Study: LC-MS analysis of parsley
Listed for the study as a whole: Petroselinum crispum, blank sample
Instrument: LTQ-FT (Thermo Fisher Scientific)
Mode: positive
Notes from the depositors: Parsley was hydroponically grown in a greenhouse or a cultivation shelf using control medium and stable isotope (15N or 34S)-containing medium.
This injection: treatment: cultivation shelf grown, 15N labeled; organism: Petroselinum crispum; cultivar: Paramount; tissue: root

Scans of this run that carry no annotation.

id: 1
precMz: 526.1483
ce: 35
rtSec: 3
mz: [451.874,469.491,501.925,512.407]
h: [999,585,743,587]

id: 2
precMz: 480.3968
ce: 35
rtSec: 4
mz: [318.774,389.698,390.710,434.999,435.679,436.974,444.326,449.034,453.007,463.004,464.864,466.265,470.826]
h: [999,730,178,569,395,198,258,194,179,242,179,305,226]

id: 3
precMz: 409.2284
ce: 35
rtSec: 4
mz: [318.918,320.030,350.766]
h: [999,81,49]

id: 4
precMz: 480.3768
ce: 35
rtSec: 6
mz: [389.836,390.801,406.848,424.996,448.837,452.035,462.356]
h: [999,916,540,318,235,514,237]

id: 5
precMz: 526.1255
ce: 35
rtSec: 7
mz: [356.031,380.400,436.038,451.817,452.915,470.381,491.334,497.315,507.533,511.175,512.195,516.496,518.913]
h: [81,102,201,999,102,146,92,137,144,317,388,168,199]

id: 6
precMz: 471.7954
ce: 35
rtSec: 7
mz: [458.953,462.585,464.143]
h: [454,999,567]

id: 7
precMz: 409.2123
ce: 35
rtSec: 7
mz: [318.888,319.829]
h: [999,97]

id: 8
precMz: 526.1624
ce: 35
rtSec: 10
mz: [436.081,451.880,497.567,507.723,508.959,510.961,512.902]
h: [297,999,207,161,161,423,418]

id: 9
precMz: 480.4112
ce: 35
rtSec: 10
mz: [318.947,346.742,373.763,389.926,390.810,408.871,421.913,434.812,435.865,444.504,464.896,472.910]
h: [928,130,258,959,493,140,157,999,621,142,118,96]

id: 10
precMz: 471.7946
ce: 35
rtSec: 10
mz: [458.429,467.077]
h: [999,790]

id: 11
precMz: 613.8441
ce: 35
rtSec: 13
mz: [523.879,533.569,568.188,577.055,607.549]
h: [451,305,999,989,218]

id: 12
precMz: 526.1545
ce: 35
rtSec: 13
mz: [451.908,481.702,489.687,507.658]
h: [999,703,297,319]
